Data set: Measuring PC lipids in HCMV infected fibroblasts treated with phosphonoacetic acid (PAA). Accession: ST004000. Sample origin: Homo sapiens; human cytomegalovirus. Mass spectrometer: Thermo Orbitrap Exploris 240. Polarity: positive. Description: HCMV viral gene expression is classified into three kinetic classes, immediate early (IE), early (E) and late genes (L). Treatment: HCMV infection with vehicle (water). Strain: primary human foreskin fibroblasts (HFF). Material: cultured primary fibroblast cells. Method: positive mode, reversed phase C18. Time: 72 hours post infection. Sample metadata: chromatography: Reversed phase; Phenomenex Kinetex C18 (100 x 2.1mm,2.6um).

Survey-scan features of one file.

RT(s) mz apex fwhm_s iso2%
274 303.2529 9.0e4 15 -
274 492.3647 8.7e4 11 -
274 450.4153 7.9e4 14 -
274 328.3212 7.6e4 11 -
274 478.4465 7.5e4 18 -
274 310.3104 7.4e4 36 -
274 804.4893 7.2e4 29 -
275 518.3215 3.1e5 13 -
275 476.2747 1.1e5 13 -
275 214.2166 9.5e4 40 -
275 358.3680 7.8e4 15 -
275 288.9219 7.2e4 37 -
276 372.2168 9.5e4 13 -
277 319.2266 9.1e4 11 -
277 616.1766 7.8e4 30 -
277 524.3343 7.6e4 11 -
278 269.0994 2.3e5 13 -
278 476.3214 9.2e4 29 -
278 952.5781 8.2e4 31 -
278 407.3368 6.9e4 15 -
278 299.0616 6.7e4 19 -
279 504.3084 4.2e5 14 -
279 760.4634 8.0e4 22 -
280 544.3375 2.3e5 20 -
280 491.3607 2.0e5 12 -
280 339.2893 1.8e5 16 -
280 524.2724 1.6e5 19 -
280 660.2469 9.5e4 9 -
280 279.0933 9.1e4 11 -
280 455.2963 8.0e4 12 -
280 363.2893 7.6e4 9 -
280 295.1902 6.5e4 42 -
282 550.3501 1.5e5 12 -
282 658.5098 1.3e5 20 -
282 490.3373 1.1e5 25 -
282 601.3345 1.1e5 13 -
282 552.3059 8.3e4 9 -
283 583.3242 2.0e5 12 -
283 429.3187 1.7e5 13 -
283 623.3166 7.9e4 12 -
283 417.1426 7.4e4 7 -
283 304.2999 7.3e4 37 -
284 530.3239 3.5e5 13 -
284 275.2580 1.6e5 13 -
285 303.2319 2.6e5 11 -
285 425.2145 1.3e5 41 -
285 289.2737 9.2e4 22 -
285 431.3923 6.7e4 20 -
285 257.2263 6.7e4 5 -
286 513.8424 8.3e5 8 -
286 372.2897 2.3e5 11 -
286 820.4992 7.9e4 38 -
287 508.3031 1.4e5 12 -
288 403.2326 2.0e5 41 -
288 379.0137 1.1e5 25 -
288 237.2213 8.7e4 11 -
289 526.3137 2.5e5 16 -
289 350.3264 1.2e5 11 -
289 506.3238 1.0e5 14 -
289 363.3106 8.5e4 14 -
289 644.4942 7.6e4 14 -
289 572.3708 7.3e4 17 -
289 242.2478 6.5e4 14 -
290 355.2819 8.0e5 11 -
290 438.2978 3.9e5 13 -
290 526.4310 2.5e5 55 -
290 269.2474 2.2e5 12 -
290 430.3890 2.2e5 25 -
290 385.2925 1.9e5 11 -
290 504.3529 1.5e5 26 -
290 548.3708 1.1e5 20 -
290 462.3061 1.0e5 18 -
290 392.3737 9.2e4 10 -
290 625.2369 8.1e4 22 -
290 371.2561 7.0e4 9 -
290 408.3683 7.0e4 19 -
290 309.2404 7.0e4 9 -
291 467.8369 3.7e5 7 -
291 481.8892 3.2e5 6 -
291 471.7956 1.9e5 14 -
291 280.2634 1.1e5 9 -
291 548.2957 7.6e4 9 -
291 348.2897 7.2e4 5 -
291 329.1595 6.6e4 37 -
292 1040.6320 7.4e4 8 -
292 299.2580 9.5e4 16 -
292 430.8882 6.6e4 34 -
293 510.3552 2.3e5 11 -
293 339.2506 1.8e5 9 -
293 400.3786 1.5e5 11 -
293 221.1172 1.1e5 65 -
293 460.2795 7.0e4 10 -
294 650.4391 1.4e5 11 -
294 760.5792 1.3e5 8 -
294 716.5519 1.2e5 7 -
295 908.5517 1.1e5 14 -
295 570.4725 9.0e4 6 -
295 996.6047 7.5e4 26 -
296 480.3448 1.3e5 12 -
296 240.2322 7.8e4 10 -
